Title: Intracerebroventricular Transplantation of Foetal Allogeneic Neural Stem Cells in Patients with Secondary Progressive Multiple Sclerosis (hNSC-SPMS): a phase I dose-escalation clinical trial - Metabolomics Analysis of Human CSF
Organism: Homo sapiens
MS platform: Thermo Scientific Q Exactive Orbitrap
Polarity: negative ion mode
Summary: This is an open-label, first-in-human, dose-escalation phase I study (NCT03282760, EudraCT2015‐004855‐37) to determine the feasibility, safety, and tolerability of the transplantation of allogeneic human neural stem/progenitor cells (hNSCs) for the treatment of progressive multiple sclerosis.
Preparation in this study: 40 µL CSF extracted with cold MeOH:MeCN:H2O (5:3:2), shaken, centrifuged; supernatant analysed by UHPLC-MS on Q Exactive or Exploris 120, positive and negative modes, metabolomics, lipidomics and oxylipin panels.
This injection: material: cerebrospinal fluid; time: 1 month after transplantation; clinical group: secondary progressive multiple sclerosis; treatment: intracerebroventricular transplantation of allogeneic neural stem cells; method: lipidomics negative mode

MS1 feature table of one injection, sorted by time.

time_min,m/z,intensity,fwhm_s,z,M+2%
2.63,493.0690,7.8e4,5,-,-
2.63,205.1589,3.7e4,6,-,-
2.64,390.3127,7.1e4,13,-,-
2.64,202.9869,5.0e4,9,-,-
2.64,264.9832,4.5e4,5,-,-
2.64,139.0864,3.1e4,7,-,-
2.64,211.1081,2.8e4,4,-,-
2.65,228.1599,6.6e4,7,-,-
2.65,164.0820,6.0e4,7,-,-
2.65,343.0369,5.8e4,4,-,-
2.65,180.1020,4.3e4,8,-,-
2.65,325.1844,4.1e4,4,-,-
2.65,151.0866,4.0e4,5,-,-
2.65,152.0707,3.7e4,5,-,-
2.66,190.0977,5.1e4,9,-,-
2.67,232.9242,1.1e5,6,-,-
2.67,223.1447,7.4e4,7,-,-
2.67,279.2333,7.3e4,4,-,-
2.67,585.0990,7.0e4,8,-,-
2.67,143.0701,4.1e4,5,-,-
2.68,333.1382,9.9e4,14,-,-
2.68,525.0597,9.0e4,8,-,-
2.68,699.0762,8.5e4,5,1,-
2.68,659.0268,7.3e4,9,-,-
2.68,209.1287,5.8e4,7,-,-
2.68,151.0502,2.8e4,4,-,-
2.69,655.1234,9.2e4,8,-,-
2.69,463.3283,7.1e4,6,-,-
2.69,173.0242,3.9e4,10,-,-
2.71,511.0624,1.1e5,5,-,-
2.71,421.0488,9.1e4,5,-,-
2.71,305.9638,8.4e4,6,-,-
2.73,433.0288,1.1e5,8,-,-
2.73,217.0389,1.0e5,12,-,-
2.73,223.6769,1.0e5,5,-,-
2.73,313.6564,6.4e4,5,-,-
2.73,567.0880,6.3e4,11,-,-
2.75,179.9042,9.7e4,12,-,-
2.75,316.0576,9.5e4,16,-,-
2.75,615.1303,8.6e4,9,-,-
2.75,397.2436,6.6e4,6,-,-
2.75,137.0263,3.8e4,11,-,-
2.75,159.9475,3.3e4,10,-,-
2.77,525.2481,8.2e4,14,-,-
2.77,228.2049,4.9e4,10,-,-
2.78,711.0741,9.8e4,5,-,-
2.78,436.2062,8.0e4,16,-,-
2.78,1063.1829,7.7e4,6,-,-
2.78,733.0654,6.5e4,7,-,-
2.78,269.1512,5.6e4,14,-,-
2.78,143.0450,3.7e4,5,-,-
2.79,170.1178,9.5e4,10,-,-
2.79,223.1447,6.7e4,5,-,-
2.79,311.2957,1.1e5,4,-,-
2.79,228.1600,7.1e4,4,-,-
2.80,732.0676,7.5e4,10,-,-
2.80,670.1213,7.3e4,3,-,-
2.84,340.0019,5.2e4,9,-,-
2.84,647.1316,8.5e4,5,-,-
2.87,506.0505,9.9e4,21,-,-
2.87,137.0263,4.4e4,7,-,-
2.88,526.1099,1.1e5,9,-,-
2.88,242.1758,1.0e5,15,-,-
2.88,208.9757,9.5e4,3,-,-
2.88,164.8178,5.8e4,14,-,-
2.89,359.0121,9.5e4,6,-,-
2.91,167.0435,9.3e4,7,-,-
2.91,270.2522,9.3e4,5,-,-
2.91,264.9834,6.5e4,4,-,-
2.92,355.0327,9.4e4,7,-,-
2.92,449.0826,7.4e4,4,-,-
2.92,165.2610,6.4e4,16,-,-
2.92,168.0400,4.7e4,4,-,-
2.92,149.1984,4.4e4,9,-,-
2.92,338.9912,9.4e4,3,-,-
2.93,579.1800,9.0e4,3,-,-
2.94,168.1021,3.8e4,27,-,-
2.94,206.9963,2.8e4,4,-,-
2.95,238.6723,3.5e4,4,-,-
2.96,148.0758,5.2e4,43,-,-
2.96,209.1291,4.7e4,47,-,-
2.96,195.1135,4.1e4,44,-,-
2.96,441.2532,3.6e4,3,-,-
2.96,425.2768,7.6e4,3,-,-
2.96,613.0760,6.8e4,3,-,-
2.96,822.1666,5.7e4,2,-,-
2.96,351.2516,5.3e4,3,-,-
2.96,283.7621,5.3e4,3,-,-
2.96,804.1613,4.4e4,3,-,-
2.96,164.0821,4.1e4,42,-,-
2.96,1058.2265,3.4e4,2,-,-
2.96,138.0550,3.2e4,64,-,-
2.96,164.8205,3.0e4,5,-,-
2.96,321.0503,2.6e4,6,-,-
2.97,339.3267,8.4e4,3,-,-
2.97,140.0707,7.9e4,66,-,-
2.97,686.1162,6.1e4,13,-,-
2.97,698.1651,5.8e4,7,-,-
2.97,181.0976,5.2e4,47,-,-
2.97,269.1510,5.0e4,3,-,-
2.97,223.1449,4.8e4,35,-,-
2.97,201.9359,4.3e4,4,-,-
2.97,512.0622,3.9e4,6,-,-
2.97,535.1541,3.6e4,3,-,-
2.97,174.1127,3.1e4,4,-,-
2.97,228.9659,2.6e4,5,-,-
2.97,211.1448,2.0e4,5,-,-
2.98,222.1244,4.5e4,10,-,-
2.98,163.0868,3.7e4,38,-,-
2.98,151.0867,3.1e4,43,-,-
2.98,193.0978,2.5e4,44,-,-
2.99,143.0452,4.7e4,81,-,-
2.99,202.0290,4.6e4,12,-,-
2.99,376.0429,3.8e4,6,-,-
3.00,685.1154,9.9e4,15,-,-
3.00,641.1069,8.8e4,7,1,-
3.00,226.0288,7.9e4,6,-,-
3.00,884.1135,3.6e4,9,-,-
3.00,433.0663,3.2e4,5,-,-
3.00,255.0720,3.1e4,4,-,-
3.00,254.0745,2.6e4,3,-,-
3.01,771.1164,1.1e5,9,1,55
3.01,519.8540,8.4e4,5,-,-
3.01,283.0860,5.3e4,7,-,-
3.01,710.1650,5.0e4,6,-,-
3.01,212.1289,3.3e4,42,-,-
3.01,284.1620,1.9e4,24,-,-
3.02,804.1072,9.9e4,9,-,-
3.02,539.0927,9.4e4,5,1,-
3.02,519.8355,8.7e4,8,-,-
3.02,389.0586,8.6e4,5,-,-
3.02,453.0372,8.0e4,4,-,-
3.02,1148.2762,7.9e4,3,1,-
3.02,232.9242,7.5e4,4,-,-
3.02,305.9639,7.1e4,4,-,-
3.02,479.0726,6.9e4,6,-,-
3.02,1147.2759,5.3e4,3,-,-
3.02,725.1260,5.2e4,8,1,-
3.02,306.9613,5.1e4,7,-,-
3.02,163.0606,4.8e4,9,-,-
3.02,682.1504,4.8e4,6,-,-
3.02,699.1481,4.7e4,4,-,-
3.02,693.1235,4.6e4,4,-,-
3.02,414.9980,4.3e4,5,-,-
3.02,1209.2467,4.3e4,4,-,-
3.02,538.1318,4.2e4,5,-,-
3.02,567.0881,3.7e4,5,-,-
3.02,211.0634,3.7e4,8,-,-
3.02,739.0458,3.2e4,3,-,-
3.02,364.9857,2.8e4,2,-,-
3.02,180.1023,2.8e4,42,-,-
3.02,508.0495,2.3e4,9,-,-
3.03,527.0744,9.4e4,5,-,-
3.03,658.1405,8.1e4,4,-,-
3.03,397.3322,7.4e4,6,-,-
3.03,703.1428,6.6e4,3,1,-
3.03,343.0530,5.9e4,9,-,-
3.03,659.1387,5.9e4,4,-,-
3.03,317.0188,5.7e4,4,-,-
3.03,389.0955,4.2e4,5,-,-
3.03,404.0931,4.1e4,7,-,-
3.03,563.1303,3.7e4,5,-,-
3.03,225.1243,3.7e4,37,-,-
3.03,184.0973,3.0e4,25,-,-
3.03,198.1131,2.7e4,54,-,-
3.03,152.0049,2.7e4,9,-,-
3.03,193.0350,2.6e4,6,-,-
3.04,167.0440,8.1e4,4,-,-
3.04,178.0978,5.5e4,40,-,-
3.04,681.1491,5.4e4,3,-,-
3.04,168.0363,4.5e4,4,-,-
3.04,438.8228,2.4e4,14,-,-
3.04,210.0702,2.1e4,7,-,-
3.05,805.1061,7.0e4,21,1,-
3.05,584.0483,4.9e4,8,-,-
3.05,738.0929,4.0e4,3,-,-
3.05,655.0914,3.5e4,5,-,-
3.05,615.1604,2.9e4,6,-,-
3.06,755.1326,9.8e4,4,1,35
3.06,831.0833,7.9e4,4,1,61
3.06,718.1065,5.2e4,3,1,-
3.06,717.1051,5.1e4,6,-,-
3.06,297.2798,3.7e4,9,-,-
3.06,858.0939,2.7e4,4,-,-
3.06,205.1592,2.1e4,11,-,-
3.06,732.1173,1.9e4,5,-,-
3.08,685.1750,3.5e4,8,-,-
3.08,139.0866,2.3e4,45,-,-
3.08,824.1141,2.3e4,8,-,-
3.08,130.0399,2.1e4,22,-,-
3.08,729.0874,1.8e4,4,-,-
3.10,219.1136,2.1e4,23,-,-
3.10,241.1559,1.7e4,31,-,-
3.10,188.0823,1.4e4,3,-,-
3.10,224.1404,1.9e4,37,-,-
3.10,705.0980,1.8e4,2,-,-
3.11,729.1421,1.1e5,5,1,30
3.11,411.3484,3.5e4,9,-,-
3.11,715.1261,2.4e4,5,1,-
3.11,248.1407,2.1e4,32,-,-
3.11,686.1511,1.8e4,3,-,-
3.11,165.1025,1.7e4,66,-,-
3.11,209.0927,1.4e4,4,-,-
3.11,265.1559,1.3e4,5,-,-
3.11,525.1122,1.2e4,3,-,-
3.12,667.1419,9.0e4,5,1,-
3.12,207.1134,3.1e4,46,-,-
3.12,387.0613,2.9e4,7,-,-
3.12,685.1488,1.8e4,3,-,-
3.12,205.0977,1.4e4,25,-,-
3.12,220.1092,1.4e4,43,-,-
3.12,288.1819,1.1e4,3,-,-
3.13,748.1398,7.4e4,11,1,49
3.13,721.1270,6.2e4,3,1,100
3.13,327.0943,1.9e4,6,-,-
3.14,222.6838,2.4e4,5,-,-
3.14,299.0509,2.3e4,7,-,-
3.14,239.4453,1.9e4,6,-,-
3.14,227.0287,1.6e4,4,-,-
3.14,802.1234,1.4e4,5,-,-
3.14,284.1702,1.3e4,25,-,-
3.14,223.1085,1.2e4,49,-,-
3.14,625.1492,5.1e4,4,1,38
3.14,688.1455,2.5e4,4,-,-
3.14,915.6005,2.3e4,2,-,-
3.15,803.1977,9.8e4,4,1,72
3.15,669.1755,2.7e4,9,-,-
3.15,661.1258,2.0e4,5,-,-
3.15,663.1232,1.7e4,2,-,-
3.15,262.1561,1.7e4,7,-,-
3.15,156.9801,1.6e4,41,-,-
3.15,953.1238,1.5e4,3,-,-
3.15,198.0766,1.5e4,11,-,-
3.15,647.1304,1.3e4,5,-,-
3.15,242.0609,1.3e4,3,-,-
3.15,433.0666,1.2e4,4,-,-
3.16,579.0703,7.3e4,13,-,-
3.16,762.1517,1.7e4,3,-,-
3.16,191.0820,1.6e4,23,-,-
3.16,797.1272,9.1e4,7,1,101
3.16,337.3117,6.5e4,5,1,-
3.16,581.0697,2.4e4,3,-,-
3.16,657.1588,1.6e4,4,-,-
3.16,147.0553,1.4e4,10,-,-
3.16,242.1397,1.1e4,11,-,-
3.17,824.1468,5.4e4,6,-,-
3.17,825.1469,5.0e4,6,-,-
3.17,826.1458,4.5e4,7,1,-
3.17,135.0471,2.2e4,18,-,-
3.17,922.1341,1.9e4,4,-,-
3.17,921.1334,1.5e4,4,-,-
3.17,763.1493,1.4e4,3,-,-
3.17,270.1464,1.3e4,34,-,-
3.18,425.3638,4.9e4,8,1,-
3.18,761.1508,2.4e4,5,-,-
3.18,194.1181,1.2e4,5,-,-
3.18,200.1733,1.2e4,6,-,-
3.18,954.1248,1.1e4,3,-,-
3.18,267.1718,1.1e4,2,-,-
3.19,521.1015,3.5e4,4,-,-
3.19,818.5924,1.4e4,7,-,-
3.19,728.1093,1.2e4,3,-,-
3.19,164.0708,1.1e4,3,-,-
3.20,803.1610,8.6e4,5,1,68
3.20,789.1460,4.7e4,4,1,63
3.20,148.0506,1.0e4,4,-,-
3.21,150.0550,1.2e4,76,-,-
3.22,713.0538,1.7e4,11,-,-
3.22,223.1202,1.1e4,13,-,-
3.23,857.0943,5.1e4,8,1,94
3.23,325.3114,2.8e4,6,-,-
3.23,894.2059,2.1e4,3,1,-
3.23,828.1740,1.2e4,3,1,-
3.23,806.1354,9.4e4,8,1,65
3.23,780.1175,4.6e4,8,-,-
3.23,782.1160,3.2e4,8,1,-
3.23,655.0894,2.8e4,8,-,-
3.23,867.1875,2.1e4,2,-,-
3.23,185.0814,1.0e4,2,-,-
3.23,507.0852,1.0e4,4,-,-
3.24,270.2524,1.2e4,5,-,-
3.24,226.1083,1.1e4,31,-,-
3.24,169.0610,9.9e3,6,-,-
3.24,142.0863,8.7e3,4,-,-
3.24,205.1088,8.5e3,2,-,-
3.25,533.1558,9.0e4,4,1,29
3.25,439.3792,3.1e4,7,-,-
3.25,957.1535,3.0e4,6,1,45
3.25,956.1551,3.0e4,8,-,-
3.25,807.1020,2.1e4,9,-,-
3.25,931.1324,1.9e4,9,-,-
3.25,929.1334,1.7e4,8,-,-
3.25,930.1351,1.6e4,4,-,-
3.25,234.1249,1.4e4,39,-,-
3.25,235.1451,1.0e4,8,-,-
3.25,267.1354,1.0e4,8,-,-
3.25,360.9771,1.0e4,2,-,-
3.25,378.9845,1.0e4,2,-,-
3.25,180.0771,1.0e4,2,-,-
3.27,198.1243,1.0e4,5,-,-
3.27,341.2084,9.8e3,3,-,-
3.27,196.1087,9.6e3,12,-,-
3.27,239.1402,1.9e4,39,-,-
3.27,236.9772,1.5e4,26,-,-
3.27,125.0708,1.2e4,36,-,-
3.28,779.1169,7.2e4,8,-,-
3.28,781.1155,6.3e4,7,-,-
3.28,827.1737,1.7e4,7,-,-
3.28,425.0405,1.4e4,15,-,-
3.28,156.1021,1.2e4,75,-,-
3.28,613.1314,1.2e4,3,-,-
3.28,195.0771,1.0e4,3,-,-
3.28,194.1181,1.0e4,12,-,-
3.28,137.0265,9.9e3,4,-,-
3.28,255.1717,9.5e3,9,-,-
3.29,473.2186,1.0e4,8,-,-
3.29,729.1788,5.6e4,6,1,53
3.29,453.3951,2.4e4,9,-,-
3.29,524.1124,2.1e4,27,-,-
3.29,330.0234,2.0e4,19,-,-
3.29,365.0322,1.8e4,30,-,-
3.29,164.0709,1.4e4,34,-,-
3.29,183.1021,1.1e4,22,-,-
3.29,279.1719,1.1e4,9,-,-
3.29,393.9634,8.7e3,2,-,-
3.30,339.3271,7.9e4,5,1,-
3.30,269.0134,3.9e4,24,-,-
3.30,299.0066,3.8e4,27,-,-
3.30,286.1666,2.6e4,41,-,-
3.30,284.9908,1.9e4,27,-,-
3.30,203.0592,1.4e4,28,-,-
3.30,259.1219,1.2e4,22,-,-
3.30,767.2058,1.1e4,2,-,-
3.30,162.0664,9.4e3,2,-,-
3.31,343.0375,1.1e5,29,-,-
3.31,194.9813,2.9e4,29,-,-
3.31,187.0456,1.3e4,16,-,-
3.31,346.0014,1.2e4,19,-,-
3.31,206.0931,1.2e4,19,-,-
3.31,615.1620,1.1e4,3,-,-
3.31,189.1027,9.4e3,6,-,-
3.31,283.0290,8.0e4,26,1,-
3.31,329.0219,5.2e4,26,-,-
3.31,183.1132,4.5e4,59,-,-
3.31,243.9532,2.0e4,36,-,-
3.31,331.0193,1.6e4,24,-,-
3.31,441.0180,1.6e4,27,-,-
3.31,761.5838,1.6e4,2,-,-
3.31,199.1085,1.2e4,25,-,-
3.31,182.1180,1.1e4,3,-,-
3.31,317.0039,9.7e3,10,-,-
3.31,510.1190,9.6e3,8,-,-
3.32,746.1693,8.5e4,4,1,44
3.32,719.1501,8.0e4,5,1,85
3.32,345.0344,3.4e4,26,-,-
3.32,171.1132,2.6e4,81,-,-
3.32,202.1081,1.4e4,82,-,-
3.32,377.9859,1.3e4,22,-,-
3.32,152.0819,1.1e4,14,-,-
3.32,227.0290,1.1e4,6,-,-
3.32,231.0903,1.0e4,2,-,-
3.32,218.9989,1.0e4,4,-,-
3.33,237.9922,3.2e4,27,-,-
3.33,208.1087,1.7e4,35,-,-
3.33,200.1288,1.2e4,21,-,-
3.33,346.0122,1.2e4,15,-,-
3.33,200.1733,8.7e3,3,-,-
3.34,344.0389,3.4e4,25,-,-
3.34,315.0064,1.6e4,21,-,-
3.34,467.4108,1.1e4,6,-,-
3.34,381.0099,9.6e3,11,-,-
3.34,353.3430,3.5e4,8,1,-
3.34,376.9879,2.0e4,13,-,-
3.34,361.0123,1.8e4,29,-,-
3.34,647.1307,1.7e4,16,-,-
3.34,203.9904,1.2e4,26,-,-
3.34,146.0813,1.2e4,63,-,-
3.34,207.0875,1.1e4,10,-,-
3.34,195.0177,1.1e4,10,-,-
3.34,378.9847,9.5e3,16,-,-
3.34,240.1607,7.1e3,3,-,-
3.35,272.1508,1.2e4,21,-,-
3.35,262.1563,1.2e4,26,-,-
3.35,198.1244,1.1e4,20,-,-
3.35,202.0982,1.0e4,24,-,-
3.35,167.0438,9.8e3,6,-,-
3.35,327.1929,9.7e3,2,-,-
3.35,177.0662,9.0e3,6,-,-
3.36,840.5770,2.0e4,4,-,-
3.36,871.1663,1.9e4,4,-,-
3.36,897.1864,1.2e4,3,-,-
3.36,351.0165,1.2e4,14,-,-
3.36,285.2711,8.9e3,8,-,-
3.36,815.1802,8.3e3,3,-,-
3.37,172.9935,3.3e4,27,-,-
3.37,159.0141,3.2e4,29,-,-
3.37,833.1901,2.0e4,3,1,-
3.37,869.1669,1.5e4,5,1,-
3.37,196.0975,1.4e4,72,-,-
3.37,257.1511,1.3e4,29,-,-
